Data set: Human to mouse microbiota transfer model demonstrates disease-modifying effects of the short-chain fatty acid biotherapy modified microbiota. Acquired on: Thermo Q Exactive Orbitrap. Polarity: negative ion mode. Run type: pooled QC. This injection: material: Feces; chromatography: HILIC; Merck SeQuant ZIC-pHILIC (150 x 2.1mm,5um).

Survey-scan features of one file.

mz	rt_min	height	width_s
227.201	3.51	1.9e6	28
94.980	3.51	1.3e6	20
221.154	3.51	5.9e5	46
106.041	3.53	1.6e6	4
239.129	3.53	5.8e5	10
646.613	3.54	3.0e6	63
873.671	3.54	8.5e5	38
666.538	3.54	5.3e5	43
293.175	3.56	4.4e6	63
199.170	3.56	2.3e6	13
763.563	3.56	1.6e6	45
618.582	3.56	4.7e5	26
205.159	3.62	1.7e6	65
417.165	3.64	1.5e6	68
522.283	3.65	9.6e5	35
599.319	3.68	6.6e5	47
171.139	3.73	8.3e5	22
94.980	3.82	1.5e6	5
157.123	3.83	6.3e6	10
106.041	3.86	6.5e5	8
582.340	3.94	4.7e5	45
143.107	4.02	3.4e6	13
208.061	4.08	1.8e6	13
106.041	4.09	1.2e6	4
224.092	4.15	5.7e5	15
242.176	4.17	7.4e5	12
129.092	4.29	9.0e5	10
715.465	4.29	4.2e5	18
313.119	4.30	1.1e6	18
171.102	4.32	4.2e5	38
713.473	4.35	1.4e6	58
106.041	4.35	1.1e6	4
105.037	4.36	4.7e5	10
331.187	4.40	4.8e5	7
487.305	4.46	7.8e6	11
451.328	4.46	4.5e6	9
514.324	4.46	3.9e6	10
513.328	4.46	2.8e6	10
178.051	4.46	2.5e6	7
136.040	4.46	1.2e6	12
464.300	4.46	5.9e5	7
254.103	4.46	4.8e5	6
407.280	4.47	1.6e6	6
237.124	4.47	1.5e6	11
134.061	4.47	7.4e5	7
634.319	4.49	3.4e6	6
115.076	4.49	2.4e6	6
316.656	4.49	1.3e6	6
238.072	4.49	1.0e6	6
468.246	4.49	1.0e6	5
408.225	4.49	9.7e5	6
298.189	4.49	9.1e5	5
229.155	4.49	7.8e5	6
394.209	4.49	7.0e5	6
459.246	4.49	4.6e5	6
391.208	4.50	1.7e6	5
498.256	4.50	1.5e6	5
597.386	4.50	1.0e6	5
454.230	4.50	1.0e6	5
272.161	4.50	1.0e6	5
431.250	4.50	7.8e5	5
474.235	4.50	7.0e5	5
391.151	4.50	5.3e5	5
202.108	4.50	4.3e5	5
528.266	4.52	8.4e6	5
225.160	4.53	4.0e6	16
185.105	4.53	2.1e6	8
371.218	4.55	8.2e6	16
125.900	4.64	9.3e5	73
123.902	4.67	1.4e6	80
96.970	4.72	6.1e5	122
106.041	5.10	6.7e5	4
634.320	5.12	5.0e5	11
407.279	5.13	6.8e5	8
178.051	5.15	1.2e6	7
468.246	5.15	5.9e5	6
408.224	5.15	5.3e5	6
134.061	5.15	4.6e5	7
115.076	5.17	1.5e6	7
391.208	5.17	1.0e6	6
498.256	5.17	8.8e5	6
454.230	5.17	7.4e5	6
272.161	5.17	7.0e5	6
238.072	5.17	6.8e5	5
229.155	5.17	5.3e5	6
431.250	5.17	4.6e5	6
528.266	5.18	4.0e6	8
90.971	5.21	5.4e5	39
169.098	5.24	5.2e5	86
112.985	5.34	3.9e6	59
103.040	5.75	9.3e5	63
228.931	6.08	5.7e5	103
206.950	6.11	4.4e5	112
184.968	6.14	7.0e5	134
188.939	6.14	6.2e5	119
106.041	6.58	5.3e5	4
353.048	6.60	7.7e5	83
811.531	6.66	4.9e5	84
863.563	6.69	4.4e5	82
810.527	6.72	1.0e6	84
